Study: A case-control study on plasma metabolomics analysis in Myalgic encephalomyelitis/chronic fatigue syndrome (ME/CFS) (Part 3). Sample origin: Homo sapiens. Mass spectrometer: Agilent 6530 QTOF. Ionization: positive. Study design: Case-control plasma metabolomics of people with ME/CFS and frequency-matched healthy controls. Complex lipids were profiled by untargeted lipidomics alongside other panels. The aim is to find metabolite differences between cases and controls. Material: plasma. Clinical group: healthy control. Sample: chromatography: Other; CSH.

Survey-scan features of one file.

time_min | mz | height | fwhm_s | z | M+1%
5.44 | 856.581 | 2.3e4 | 5 | 1 | 51
5.44 | 1668.186 | 1.6e4 | 4 | 1 | 109
5.45 | 834.600 | 6.3e5 | 6 | 1 | 55
5.45 | 1194.814 | 5.6e4 | 4 | 1 | 86
5.45 | 753.583 | 1.5e4 | 7 | - | -
5.45 | 744.589 | 1.5e5 | 6 | 1 | 47
5.45 | 780.602 | 3.1e4 | 2 | - | -
5.45 | 1264.891 | 2.9e4 | 4 | 1 | 79
5.45 | 798.598 | 2.4e4 | 12 | - | -
5.45 | 1586.139 | 1.6e4 | 3 | 1 | 48
5.45 | 821.622 | 1.4e4 | 6 | - | -
5.45 | 1568.154 | 1.1e4 | 5 | 1 | 102
5.47 | 750.544 | 4.4e4 | 6 | - | -
5.48 | 579.534 | 4.7e5 | 5 | 1 | 41
5.48 | 751.547 | 4.3e4 | 5 | 1 | 36
5.48 | 838.647 | 3.7e4 | 4 | 1 | 42
5.48 | 1502.088 | 2.8e4 | 4 | 1 | 77
5.48 | 820.620 | 2.2e4 | 9 | - | -
5.48 | 774.540 | 2.0e4 | 3 | - | -
5.48 | 492.424 | 1.6e4 | 2 | - | -
5.48 | 1485.107 | 1.3e4 | 3 | 1 | 88
5.49 | 734.569 | 3.4e5 | 5 | 1 | 46
5.49 | 770.602 | 6.7e4 | 6 | 1 | 46
5.49 | 780.617 | 4.0e4 | 5 | 1 | 50
5.49 | 478.388 | 3.8e4 | 25 | - | -
5.49 | 756.558 | 1.3e4 | 5 | - | -
5.49 | 852.666 | 1.1e4 | 5 | 1 | 59
5.50 | 1511.119 | 2.8e4 | 4 | 1 | 95
5.52 | 1494.140 | 3.1e4 | 4 | 1 | 92
5.52 | 1533.114 | 1.6e4 | 4 | 1 | 80
5.53 | 1530.169 | 1.3e4 | 4 | 1 | 87
5.53 | 818.632 | 1.2e4 | 5 | - | -
5.54 | 1520.159 | 4.7e5 | 4 | 1 | 95
5.54 | 757.620 | 9.6e4 | 7 | - | -
5.54 | 758.611 | 6.4e4 | 6 | - | -
5.54 | 840.528 | 1.8e4 | 5 | 1 | 58
5.54 | 700.526 | 1.4e4 | 5 | 1 | 48
5.55 | 782.568 | 1.7e5 | 5 | - | -
5.55 | 783.587 | 8.9e4 | 5 | - | -
5.55 | 1542.144 | 3.4e4 | 4 | 1 | 102
5.55 | 1584.131 | 2.5e4 | 4 | 1 | 99
5.56 | 760.583 | 4.7e6 | 5 | 1 | 52
5.56 | 756.588 | 1.3e4 | 5 | - | -
5.57 | 1592.158 | 2.6e4 | 4 | 1 | 116
5.58 | 1570.175 | 3.4e5 | 4 | 1 | 96
5.58 | 792.559 | 2.3e4 | 5 | 1 | 54
5.58 | 1634.148 | 1.9e4 | 4 | 1 | 101
5.58 | 726.543 | 1.3e4 | 7 | 1 | 54
5.59 | 810.599 | 3.3e6 | 6 | 1 | 55
5.61 | 832.582 | 1.2e5 | 6 | 1 | 52
5.61 | 1642.172 | 1.3e4 | 5 | 1 | 111
5.62 | 1620.190 | 2.1e5 | 4 | 1 | 103
5.62 | 836.615 | 1.4e5 | 6 | 1 | 56
5.62 | 1684.160 | 1.3e4 | 5 | 1 | 113
5.63 | 809.647 | 4.5e4 | 4 | - | -
5.63 | 1646.201 | 1.9e4 | 4 | 1 | 98
5.66 | 1596.189 | 1.5e5 | 5 | 1 | 100
5.66 | 1546.173 | 4.2e4 | 10 | 1 | 94
5.66 | 610.183 | 1.8e4 | 4 | - | -
5.66 | 818.605 | 1.7e4 | 6 | - | -
5.66 | 733.618 | 1.5e4 | 6 | - | -
5.66 | 611.184 | 1.3e4 | 4 | - | -
5.69 | 522.596 | 1.4e4 | 6 | 1 | 42
5.70 | 1201.373 | 1.4e4 | 4 | 2 | 140
5.71 | 786.598 | 6.1e6 | 6 | 1 | 55
5.71 | 1572.190 | 6.4e5 | 5 | 1 | 98
5.71 | 808.581 | 2.2e5 | 5 | 1 | 54
5.71 | 1594.170 | 4.7e4 | 4 | 1 | 117
5.71 | 1636.159 | 4.0e4 | 5 | 1 | 103
5.71 | 866.540 | 1.9e4 | 8 | - | -
5.71 | 748.584 | 1.5e4 | 6 | 1 | 45
5.72 | 809.082 | 1.6e4 | 6 | - | -
5.72 | 1697.057 | 1.2e4 | 7 | 1 | 99
5.74 | 1554.142 | 1.4e4 | 4 | 1 | 103
5.75 | 768.553 | 7.8e4 | 5 | 1 | 53
5.76 | 745.615 | 2.0e4 | 6 | 1 | 56
5.79 | 844.650 | 1.7e4 | 9 | - | -
5.79 | 718.572 | 3.2e4 | 5 | 1 | 44
5.79 | 820.621 | 2.1e4 | 8 | 1 | 64
5.84 | 796.617 | 3.1e4 | 9 | - | -
5.84 | 797.634 | 2.3e4 | 8 | - | -
5.85 | 537.535 | 1.4e4 | 5 | - | -
5.86 | 744.580 | 6.6e4 | 6 | 1 | 50
5.86 | 836.615 | 4.6e4 | 5 | 1 | 54
5.86 | 624.640 | 3.2e4 | 6 | 1 | 44
5.86 | 822.633 | 1.3e4 | 6 | - | -
5.86 | 771.631 | 1.2e4 | 7 | 1 | 46
5.87 | 774.600 | 4.7e4 | 9 | 1 | 50
5.87 | 638.652 | 1.4e4 | 4 | - | -
5.88 | 812.616 | 3.9e5 | 5 | 1 | 53
5.88 | 794.604 | 7.5e4 | 6 | 1 | 54
5.88 | 720.590 | 3.1e4 | 5 | 1 | 44
5.88 | 834.598 | 1.3e4 | 7 | 1 | 55
5.89 | 776.567 | 2.8e4 | 5 | 1 | 48
5.93 | 680.480 | 4.4e4 | 5 | 1 | 54
5.93 | 634.539 | 1.7e4 | 6 | 1 | 47
5.94 | 750.557 | 1.6e6 | 5 | 1 | 53
5.94 | 764.574 | 7.0e5 | 5 | 1 | 53
5.94 | 663.453 | 5.0e5 | 5 | 1 | 50
5.94 | 707.490 | 9.9e4 | 5 | 1 | 58
